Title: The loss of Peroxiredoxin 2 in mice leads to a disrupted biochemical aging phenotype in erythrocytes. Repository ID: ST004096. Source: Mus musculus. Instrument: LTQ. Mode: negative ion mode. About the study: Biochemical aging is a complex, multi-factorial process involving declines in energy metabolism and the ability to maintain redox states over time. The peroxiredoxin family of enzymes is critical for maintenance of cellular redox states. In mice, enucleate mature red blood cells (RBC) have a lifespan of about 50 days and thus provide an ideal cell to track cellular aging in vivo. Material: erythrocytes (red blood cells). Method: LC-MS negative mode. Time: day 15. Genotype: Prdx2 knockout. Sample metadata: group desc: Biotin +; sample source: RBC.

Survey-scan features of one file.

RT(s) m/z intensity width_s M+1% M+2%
39 140.9 3.6e4 2 - -
39 329.9 2.1e4 5 - -
40 99.2 1.7e5 4 - -
40 396.6 4.4e4 1 - -
40 394.5 3.8e4 1 - -
40 125.1 3.0e4 3 - -
40 109.0 3.0e4 2 - -
40 200.9 2.9e4 2 - -
40 155.0 2.8e4 1 - -
40 111.0 2.7e4 2 - -
40 198.9 2.1e4 1 - -
40 208.9 1.9e4 1 9 -
41 305.1 1.4e5 2 - -
41 119.0 1.2e5 2 - -
41 219.0 5.7e4 4 - -
41 366.7 5.2e4 5 - -
41 121.1 4.9e4 2 - -
41 633.3 4.6e4 2 - -
41 137.0 3.5e4 2 - -
41 202.9 3.5e4 2 - -
41 649.2 3.2e4 3 - -
41 412.6 2.9e4 2 - -
41 440.6 2.8e4 3 - -
41 398.6 2.7e4 3 - -
41 334.6 2.7e4 2 - -
41 671.3 2.7e4 2 - -
41 220.9 2.6e4 2 - -
41 624.0 2.5e4 3 - -
41 655.0 2.4e4 3 - -
41 598.5 2.3e4 2 - -
41 636.2 2.2e4 3 - -
41 522.7 2.1e4 2 - -
41 204.8 2.1e4 1 - -
41 517.6 2.1e4 5 - -
41 430.6 2.1e4 5 - -
41 644.1 2.0e4 4 - -
41 524.5 2.0e4 5 - -
41 408.7 2.0e4 6 - -
41 340.7 2.0e4 1 - -
41 173.0 1.9e4 4 - -
41 392.9 1.8e4 3 - -
41 728.5 1.8e4 3 - -
41 483.6 1.7e4 2 - -
41 242.8 1.6e4 3 - -
41 476.5 1.6e4 3 - -
41 228.8 1.8e5 2 - -
41 366.5 1.2e5 2 - -
41 328.6 8.0e4 2 - -
41 266.8 7.9e4 2 - -
41 129.1 7.7e4 4 - -
41 350.6 6.6e4 2 - -
41 450.4 5.9e4 3 - -
41 466.0 5.8e4 2 - -
41 472.4 5.1e4 3 - -
41 305.9 4.9e4 2 - -
41 450.9 4.8e4 3 - -
41 634.3 4.7e4 2 66 -
41 250.7 4.7e4 2 - -
41 566.4 4.6e4 2 37 -
41 650.7 4.4e4 3 - -
41 282.8 4.4e4 3 - -
41 404.6 4.4e4 2 - -
41 434.6 4.1e4 2 - -
41 388.6 4.0e4 2 19 -
41 488.5 3.9e4 2 29 -
41 484.6 3.9e4 2 - -
41 312.5 3.8e4 2 - -
41 459.7 3.6e4 2 - -
41 510.5 3.5e4 2 41 -
41 618.4 3.1e4 4 - -
41 590.4 3.1e4 3 - -
41 504.6 3.0e4 3 - -
41 684.6 3.0e4 3 - -
41 411.8 3.0e4 2 - -
41 534.4 3.0e4 3 - -
41 500.7 2.9e4 3 - -
41 656.2 2.9e4 3 - -
41 669.3 2.9e4 5 - -
41 604.3 2.8e4 3 56 -
41 518.2 2.8e4 3 - -
41 482.6 2.7e4 2 - -
41 550.5 2.7e4 5 - -
41 703.6 2.6e4 4 - -
41 540.8 2.6e4 5 51 -
41 572.6 2.5e4 4 54 -
41 782.2 2.5e4 3 - -
41 458.6 2.4e4 3 - -
41 606.4 2.4e4 3 - -
41 652.3 2.4e4 3 - -
41 628.7 2.4e4 4 - -
41 627.5 2.4e4 4 - -
41 646.4 2.4e4 3 - -
41 521.6 2.4e4 3 - -
41 437.7 2.4e4 4 - -
41 610.4 2.4e4 2 - -
41 564.6 2.3e4 2 - -
41 496.7 2.3e4 2 - -
41 637.5 2.3e4 4 - -
41 592.7 2.2e4 5 - -
41 630.5 2.2e4 3 - -
